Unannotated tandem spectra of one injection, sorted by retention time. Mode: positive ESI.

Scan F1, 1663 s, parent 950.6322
big peaks	653.2537, 709.3207, 747.4470, 765.3918
mid-size peaks	597.2321, 691.4397, 803.5180, 821.4210, 859.6694
small peaks	487.2606, 527.4019, 543.3444, 599.3773, 635.3635, 877.5253, 932.7020

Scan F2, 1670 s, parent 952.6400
big peaks	654.3469, 655.2780, 692.4858, 710.3926, 711.3779, 749.4926, 766.4865, 767.4302
mid-size peaks	598.3315, 599.3078, 653.6336, 693.4453, 709.4282, 748.4660, 765.5186, 805.5809, 823.5011, 861.6921

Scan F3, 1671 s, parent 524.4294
big peaks	270.2491
mid-size peaks	506.4231
small peaks	271.2370, 281.1517, 507.4258

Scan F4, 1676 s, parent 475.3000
big peaks	307.1089, 362.1953, 363.1705, 419.2255, 419.2695
mid-size peaks	251.0460, 418.2567
small peaks	306.1353, 361.1915

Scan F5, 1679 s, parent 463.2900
big peaks	363.2054, 427.3177, 463.2939
mid-size peaks	327.2289, 433.2835
small peaks	345.2395, 397.3069, 409.3068, 445.2833

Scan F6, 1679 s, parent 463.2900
big peaks	363.1959, 427.3351
mid-size peaks	407.2902, 433.3011, 445.3203
small peaks	184.0381, 196.9738, 316.3026, 363.8696

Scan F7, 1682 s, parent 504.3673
big peaks	108.0442, 124.9996, 136.0158, 184.0738, 226.2536, 233.1528, 242.2468, 256.2632, 270.2764, 288.2912, 298.3114, 347.1756, 348.1795, 391.2004, 392.2060, 447.2677, 448.2691, 466.2940

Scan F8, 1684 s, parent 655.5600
big peaks	185.1257, 203.1289, 215.1161, 267.2178, 297.1856, 315.2277, 341.2673, 342.2532, 371.2735, 599.4041, 637.5293, 638.3498
mid-size peaks	145.0157, 171.0190, 173.0484, 201.0963, 370.2794, 581.5076

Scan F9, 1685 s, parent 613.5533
big peaks	203.1269, 269.1942, 287.2736, 309.2885, 327.2786, 557.3480, 595.3843
mid-size peaks	157.0512, 171.0691, 185.0730, 199.0967, 201.1145, 241.1819, 253.2114, 271.2019, 343.2231, 381.3481, 596.2479

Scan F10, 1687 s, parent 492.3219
big peaks	436.2843, 474.4164, 475.3404
mid-size peaks	286.2852, 288.3386, 435.2892, 473.4602
small peaks	210.1898, 226.2336, 270.2548, 310.2442, 380.2587, 418.2646, 419.3172, 437.0648, 456.4019, 476.1349, 483.7389

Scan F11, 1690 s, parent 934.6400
big peaks	693.3397, 731.4603, 749.4618, 805.4186
mid-size peaks	527.3221, 637.3312, 674.7662, 748.5499, 787.5789, 843.6140, 861.5757, 899.6740
small peaks	583.4954, 639.5281, 675.4822, 916.6000, 917.5782

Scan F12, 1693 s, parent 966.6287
big peaks	613.2505, 669.2612, 725.3075, 781.4423
mid-size peaks	707.3735, 763.5291, 780.7209, 819.6169, 837.4002, 948.7186
small peaks	543.4696, 559.4060, 651.3828, 670.0168, 949.6523

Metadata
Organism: Homo sapiens
Instrument: LTQ Orbitrap Velos
Preparation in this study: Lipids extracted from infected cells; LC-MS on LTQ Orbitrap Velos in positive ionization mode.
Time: 12 h post-infection
Treatment: icSARS-CoV delta ORF6 mutant infection
Method: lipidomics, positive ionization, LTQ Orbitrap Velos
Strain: 2B4
Dose: MOI 5
Material: cells
Title: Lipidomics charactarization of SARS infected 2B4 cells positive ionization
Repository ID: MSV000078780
